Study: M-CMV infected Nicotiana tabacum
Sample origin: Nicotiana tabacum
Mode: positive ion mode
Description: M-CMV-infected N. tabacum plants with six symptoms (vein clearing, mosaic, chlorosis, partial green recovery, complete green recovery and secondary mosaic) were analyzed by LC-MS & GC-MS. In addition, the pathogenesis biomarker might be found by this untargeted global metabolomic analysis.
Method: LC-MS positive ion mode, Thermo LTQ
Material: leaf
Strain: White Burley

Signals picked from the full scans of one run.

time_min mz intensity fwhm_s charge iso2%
4.60 272.1 1.4e4 2 - -
4.60 365.4 8.5e3 2 - -
4.60 827.6 3.8e4 2 1 13
4.60 255.2 1.9e4 2 - -
4.60 462.6 1.7e4 2 - -
4.60 761.5 1.4e4 5 1 -
4.60 294.5 1.3e4 4 - -
4.60 463.4 9.6e3 4 - -
4.60 530.6 8.6e3 3 - -
4.61 803.4 9.6e3 2 - -
4.61 342.4 8.5e3 10 - -
4.62 440.0 2.4e4 2 - -
4.62 340.2 1.6e4 1 - -
4.62 240.2 1.5e4 4 - -
4.62 433.2 4.4e4 2 - -
4.62 439.1 4.3e4 2 - -
4.62 230.3 4.2e4 2 - -
4.62 268.1 3.6e4 4 - -
4.62 438.2 2.6e4 3 - -
4.62 286.5 2.4e4 6 - -
4.62 134.1 2.1e4 3 - -
4.62 298.7 1.6e4 3 - -
4.62 508.8 1.6e4 2 - -
4.62 432.3 1.5e4 3 - -
4.62 247.2 1.3e4 3 - -
4.62 282.2 1.3e4 5 - -
4.62 510.2 1.1e4 4 1 -
4.62 443.3 1.1e4 2 - -
4.63 254.2 2.1e4 4 - -
4.63 296.1 1.2e4 7 - -
4.64 216.2 2.4e4 3 - -
4.64 473.4 2.0e4 3 - -
4.64 386.2 1.5e4 2 - -
4.64 474.4 1.2e4 2 - -
4.64 395.4 4.2e4 2 1 -
4.64 373.3 3.7e4 2 1 -
4.64 394.3 3.2e4 2 - -
4.64 327.3 3.0e4 2 - -
4.64 372.2 2.4e4 2 - -
4.64 371.3 2.1e4 4 - -
4.64 393.4 2.1e4 2 - -
4.64 387.4 1.7e4 2 - -
4.64 375.3 1.4e4 2 - -
4.64 465.4 1.1e4 3 - -
4.64 478.5 1.0e4 3 - -
4.64 459.2 8.5e3 4 - -
4.64 518.4 7.6e3 3 - -
4.65 325.3 2.2e4 3 - -
4.65 326.3 2.0e4 3 - -
4.65 261.2 1.8e4 2 - -
4.65 220.2 1.5e4 7 - -
4.65 328.4 1.2e4 4 - -
4.65 489.4 1.2e4 3 - -
4.65 494.6 1.2e4 3 - -
4.65 365.4 7.5e3 10 - -
4.66 507.5 3.5e4 2 1 -
4.66 256.2 2.9e4 3 - -
4.66 194.2 1.5e4 10 - -
4.66 192.2 1.2e4 12 - -
4.66 257.2 9.8e3 4 - -
4.66 856.2 8.0e3 3 - -
4.66 692.3 7.8e3 3 - -
4.67 313.5 3.8e4 3 - -
4.67 358.4 1.8e4 2 - -
4.67 284.3 1.7e4 3 - -
4.67 323.3 1.1e4 4 - -
4.67 416.3 9.4e3 4 - -
4.67 650.5 8.2e3 4 - -
4.67 426.3 3.5e4 2 1 -
4.67 335.4 2.3e4 2 - -
4.67 267.3 2.2e4 3 - -
4.67 431.3 1.4e4 3 - -
4.67 329.2 1.4e4 4 - -
4.67 322.3 1.3e4 4 - -
4.67 285.3 1.0e4 4 - -
4.67 645.4 1.0e4 2 - -
4.67 357.3 8.4e3 3 - -
4.67 141.1 8.1e3 37 - -
4.68 278.6 4.3e4 4 - -
4.68 298.2 1.1e4 4 - -
4.68 92.2 1.1e4 5 - -
4.68 605.2 8.0e3 4 - -
4.68 880.0 7.8e3 5 - -
4.68 446.4 7.5e3 13 - -
4.69 404.3 8.9e3 4 - -
4.70 466.2 1.2e4 4 - -
4.70 471.4 1.1e4 2 - -
4.70 157.1 1.5e4 24 - -
4.70 412.4 1.2e4 3 - -
4.70 411.4 1.2e4 3 - -
4.70 436.3 9.6e3 5 - -
4.70 466.5 9.2e3 4 - -
4.70 403.4 7.9e3 8 - -
4.71 235.1 3.1e4 3 - -
4.71 479.4 2.8e4 3 1 -
4.71 389.4 2.5e4 2 - -
4.71 390.4 1.9e4 3 - -
4.71 191.2 1.4e4 8 - -
4.71 292.3 1.1e4 2 - -
4.72 236.1 1.7e4 3 - -
4.72 224.1 1.4e4 8 - -
4.72 523.4 9.6e3 6 - -
4.73 223.1 3.5e4 3 - -
4.73 177.1 1.1e4 5 - -
4.73 258.2 9.1e3 4 - -
4.73 462.1 8.9e3 4 - -
4.73 339.4 4.3e4 2 - -
4.73 516.4 7.8e3 4 - -
4.74 501.7 2.8e4 2 - -
4.74 545.5 1.8e4 2 1 -
4.74 688.4 1.2e4 2 1 -
4.74 536.2 9.8e3 33 - -
4.74 540.3 8.1e3 5 - -
4.75 687.4 1.3e4 3 - -
4.75 593.6 1.1e4 5 - -
4.75 506.5 9.4e3 9 - -
4.75 405.3 8.3e3 9 - -
4.75 611.3 8.2e3 7 - -
4.75 821.3 7.8e3 4 - -
4.75 342.2 7.8e3 8 - -
4.76 832.6 9.4e3 5 - -
4.76 867.3 9.3e3 3 - -
4.77 216.1 3.6e4 2 - -
4.77 457.5 2.6e4 2 1 -
4.77 820.7 2.5e4 4 - -
4.77 221.2 1.7e4 2 - -
4.77 849.5 1.5e4 3 - -
4.77 869.4 1.2e4 2 - -
4.77 831.6 1.1e4 3 - -
4.77 817.0 9.3e3 2 1 -
4.77 883.4 9.2e3 3 - -
4.77 822.6 8.3e3 3 - -
4.77 889.4 7.9e3 2 - -
4.77 885.9 2.1e4 3 1 -
4.77 296.4 1.9e4 3 - -
4.77 215.3 1.8e4 4 - -
4.77 567.6 1.1e4 4 - -
4.77 666.4 9.5e3 3 - -
4.77 519.3 8.1e3 11 - -
4.77 884.8 8.1e3 3 - -
4.78 340.4 2.6e4 2 - -
4.78 341.5 1.1e4 3 - -
4.78 815.7 8.8e3 2 - -
4.79 124.0 2.9e4 29 - -
4.79 566.5 1.5e4 3 - -
4.79 218.1 1.5e4 13 - -
4.79 162.1 9.2e3 5 - -
4.79 384.5 9.1e3 2 - -
4.79 406.6 3.0e4 2 - -
4.79 864.7 1.2e4 3 - -
4.79 588.4 1.0e4 8 - -
4.80 427.4 3.5e4 2 1 -
4.80 850.6 9.5e3 5 - -
4.80 398.2 7.9e3 3 - -
4.81 852.5 1.4e4 3 - -
4.81 851.5 1.3e4 3 - -
4.81 140.1 1.1e4 23 - -
4.81 873.7 8.2e3 4 - -
4.82 594.4 9.5e3 6 - -
4.82 307.3 1.6e4 2 - -
4.82 419.2 1.4e4 2 - -
4.82 387.4 1.3e4 3 - -
4.82 441.2 1.2e4 4 - -
4.82 628.9 1.2e4 4 - -
4.82 527.5 1.0e4 7 - -
4.82 680.7 9.5e3 4 - -
4.82 382.3 9.4e3 3 - -
4.82 673.7 9.1e3 8 - -
4.82 968.3 8.6e3 3 - -
4.82 729.5 8.6e3 4 - -
4.82 383.4 7.6e3 16 - -
4.83 373.3 3.8e4 3 1 -
4.83 311.1 3.6e4 3 - -
4.83 701.3 2.4e4 2 1 -
4.83 310.3 2.2e4 2 - -
4.83 385.3 1.6e4 2 - -
4.83 409.3 1.6e4 2 - -
4.83 880.1 1.2e4 2 - -
4.83 435.5 1.1e4 3 - -
4.83 528.4 1.0e4 3 - -
4.83 595.5 9.2e3 5 - -
4.83 881.5 8.8e3 16 - -
4.84 315.3 2.2e4 2 - -
4.84 822.9 1.3e4 1 - -
4.84 459.5 1.2e4 5 - -
4.84 526.3 7.8e3 4 - -
4.84 504.5 2.1e4 2 - -
4.84 505.5 1.9e4 2 - -
4.84 334.5 1.8e4 1 - -
4.84 603.5 8.0e3 3 - -
4.85 273.2 1.8e4 3 - -
4.85 269.2 1.8e4 2 - -
4.85 430.4 1.7e4 1 1 -
4.85 436.3 1.6e4 2 1 -
4.85 272.2 1.6e4 2 - -
4.85 308.3 1.3e4 2 - -
4.85 543.5 9.3e3 3 - -
4.85 538.3 9.1e3 8 - -
4.85 522.1 8.0e3 3 - -
4.85 367.3 8.0e3 5 - -
4.86 464.3 4.4e4 2 1 -
4.86 92.3 2.0e4 5 - -
4.86 440.2 1.2e4 5 - -
4.86 407.4 1.2e4 4 - -
4.86 259.2 1.1e4 5 - -
4.86 536.3 1.1e4 4 - -
4.86 610.2 9.3e3 14 - -
4.86 564.3 8.9e3 3 - -
4.86 108.0 8.4e3 28 - -
4.86 502.2 2.1e4 6 1 -
4.86 885.8 1.4e4 1 - -
4.87 363.4 1.6e4 3 1 -
4.88 882.2 1.9e4 7 - -
4.88 168.1 1.6e4 17 - -
4.88 358.1 1.1e4 2 - -
4.88 540.5 1.0e4 3 1 -
4.88 460.4 8.7e3 6 - -
4.88 250.3 4.1e4 3 - -
4.88 508.5 9.5e3 10 - -
4.88 252.2 7.6e3 4 - -
4.89 445.3 1.1e4 6 - -
4.89 575.1 8.3e3 6 - -
4.90 331.3 1.6e4 3 - -
4.90 920.1 8.9e3 3 - -
4.90 263.2 8.7e3 15 - -
4.90 670.8 8.1e3 5 - -
4.91 731.6 1.4e4 3 - -
4.91 726.3 1.1e4 3 - -
4.91 516.5 9.6e3 8 - -
4.91 479.5 7.9e3 3 - -
4.91 499.9 7.8e3 4 - -
4.91 86.4 3.5e4 4 - -
4.91 377.4 1.8e4 4 - -
4.91 122.2 1.8e4 10 - -
4.91 319.2 1.1e4 4 - -
4.91 699.4 1.1e4 2 1 -
4.91 796.2 9.2e3 5 - -
4.91 500.9 8.1e3 4 - -
4.91 578.7 7.8e3 7 - -
4.91 879.8 7.6e3 6 - -
4.92 286.5 3.7e4 4 - -
4.92 340.2 3.2e4 2 - -
4.92 323.2 1.3e4 3 - -
4.92 461.4 9.1e3 6 - -
4.92 261.2 8.8e3 5 - -
4.92 463.2 8.7e3 18 - -
4.92 904.7 8.5e3 8 - -
4.92 542.4 7.5e3 4 - -
4.93 223.2 3.6e4 2 - -
4.93 322.2 2.4e4 2 - -
4.93 245.3 1.9e4 3 - -
4.93 507.5 1.8e4 6 - -
4.93 413.5 1.6e4 3 - -
4.93 339.5 1.5e4 3 - -
4.93 524.2 8.6e3 5 - -
4.93 616.5 8.2e3 4 - -
4.94 529.5 1.8e4 5 1 -
4.94 370.3 1.8e4 3 - -
4.94 504.3 9.6e3 6 - -
4.94 387.6 2.4e4 2 - -
4.94 452.4 1.4e4 2 - -
4.94 523.4 1.4e4 3 - -
4.94 212.2 1.2e4 12 - -
4.94 524.4 1.1e4 5 - -
4.94 733.6 1.0e4 10 1 -
4.94 686.3 9.1e3 3 - -
4.94 453.4 9.1e3 4 - -
4.94 579.5 8.5e3 3 - -
4.95 455.4 4.3e4 2 1 -
4.95 213.2 3.0e4 2 - -
4.95 450.2 2.9e4 3 - -
4.95 418.3 2.8e4 2 - -
4.95 313.4 2.8e4 2 - -
4.95 375.5 2.7e4 3 - -
4.95 388.2 2.1e4 4 - -
4.95 795.4 1.6e4 2 - -
4.95 684.0 1.5e4 2 - -
4.95 451.4 1.5e4 4 - -
4.95 419.2 1.5e4 2 - -
4.95 683.1 1.3e4 3 - -
4.95 690.5 1.2e4 5 - -
4.95 314.4 1.2e4 5 - -
4.95 790.5 1.1e4 3 - -
4.95 446.2 1.0e4 3 - -
4.95 794.6 1.0e4 2 - -
4.95 423.4 9.7e3 8 - -
4.95 400.5 9.3e3 3 - -
4.95 443.4 9.1e3 6 - -
4.95 416.3 9.0e3 5 - -
4.95 243.1 9.0e3 15 - -
4.95 926.7 8.8e3 6 - -
4.95 433.3 8.5e3 3 - -
4.95 613.4 8.3e3 9 - -
4.95 687.2 8.2e3 6 - -
4.95 738.5 7.8e3 3 - -
4.96 450.4 2.0e4 7 - -
4.96 376.4 1.6e4 2 - -
4.96 999.7 1.5e4 4 - -
4.96 611.1 1.4e4 5 - -
4.96 686.7 1.2e4 2 1 -
4.96 270.3 1.2e4 5 - -
4.96 556.7 1.2e4 2 - -
4.96 537.1 1.2e4 6 - -
4.96 588.4 1.0e4 3 - -
4.96 439.5 1.0e4 5 - -
4.96 742.7 9.7e3 5 1 -
4.96 691.4 9.6e3 5 - -
4.96 372.3 3.6e4 2 - -
4.96 403.5 3.3e4 3 - -
4.96 247.3 2.6e4 2 - -
4.96 554.5 2.1e4 2 - -
4.96 988.7 1.9e4 2 - -
4.96 599.6 1.6e4 5 - -
4.96 555.6 1.3e4 2 - -
4.96 725.7 7.9e3 8 - -
4.96 537.4 7.6e3 6 - -
4.97 368.6 1.7e4 3 - -
4.97 434.4 1.4e4 3 - -
4.97 324.3 1.3e4 6 - -
4.97 600.6 1.1e4 2 - -
4.97 816.5 9.2e3 3 - -
4.97 489.4 8.8e3 6 - -
4.97 709.5 7.9e3 4 - -
4.97 589.5 7.5e3 5 - -
4.98 713.5 1.6e4 2 - -
4.98 509.5 1.5e4 2 - -
4.98 617.6 1.4e4 4 1 -
4.98 931.0 1.3e4 3 - -
4.98 563.7 9.8e3 4 - -
4.98 435.4 9.1e3 2 - -
4.98 615.5 8.9e3 5 - -
4.98 842.7 8.2e3 5 - -
4.98 258.4 4.3e4 2 - -
4.98 569.5 2.3e4 3 1 -
4.98 583.5 1.8e4 3 - -
4.98 584.5 1.4e4 2 - -
4.98 308.4 1.3e4 3 - -
4.98 242.3 1.3e4 4 - -
4.98 585.5 1.1e4 3 - -
4.98 337.4 9.7e3 3 - -
4.98 605.7 9.5e3 7 - -
4.98 526.5 9.2e3 9 - -
4.98 609.9 7.9e3 8 - -
4.98 594.7 7.5e3 3 - -
4.99 309.3 3.6e4 3 - -
4.99 889.7 1.8e4 4 - -
4.99 564.4 1.7e4 3 - -
4.99 162.1 1.2e4 11 - -
4.99 640.4 1.1e4 5 - -
4.99 386.4 1.0e4 4 - -
4.99 299.2 1.0e4 11 - -
4.99 645.6 8.4e3 7 - -
4.99 712.2 7.5e3 3 - -
5.00 235.2 2.5e4 4 - -
5.00 997.1 1.7e4 2 - -
5.00 996.4 1.3e4 5 - -
5.00 903.7 9.6e3 6 - -
5.00 765.6 8.0e3 6 - -
5.01 995.7 4.0e4 2 - -
5.01 605.1 1.1e4 2 - -
5.01 484.6 1.0e4 5 - -
5.01 462.2 9.2e3 14 - -
5.01 488.5 8.4e3 7 - -
5.01 525.5 3.3e4 4 - -
5.01 322.2 1.9e4 3 - -
5.01 994.9 1.8e4 2 - -
5.01 485.3 1.4e4 6 - -
5.01 908.1 1.3e4 6 - -
5.01 520.2 1.3e4 5 - -
5.01 905.6 8.2e3 6 - -
5.02 266.2 1.6e4 3 - -
5.03 244.1 2.9e4 2 - -
5.03 272.3 2.4e4 5 - -
5.03 249.2 2.0e4 2 - -
5.03 271.3 1.8e4 8 - -
5.03 238.3 9.6e3 11 - -
5.03 603.2 8.4e3 4 - -
5.03 610.3 8.1e3 3 - -
5.03 975.8 7.5e3 4 - -
5.04 318.4 4.3e4 2 1 -
5.04 237.2 1.6e4 9 - -
5.04 273.3 1.3e4 7 - -
5.04 553.5 1.2e4 4 - -
5.04 812.9 1.1e4 3 - -
5.04 543.1 1.0e4 2 - -
5.04 464.3 1.0e4 8 - -
5.04 408.5 1.0e4 3 - -
5.04 548.4 9.4e3 3 - -
5.04 601.5 9.3e3 6 - -
5.04 671.7 8.4e3 3 - -
5.04 688.6 7.5e3 10 - -
5.04 334.4 2.4e4 4 - -
5.04 505.5 1.3e4 3 - -
5.04 743.7 8.5e3 4 - -
5.04 760.6 8.4e3 3 - -
5.04 567.4 7.8e3 3 - -
5.04 825.9 7.5e3 4 - -
5.05 991.4 2.4e4 3 - -
5.05 360.3 2.1e4 3 - -
5.05 352.5 1.9e4 3 - -
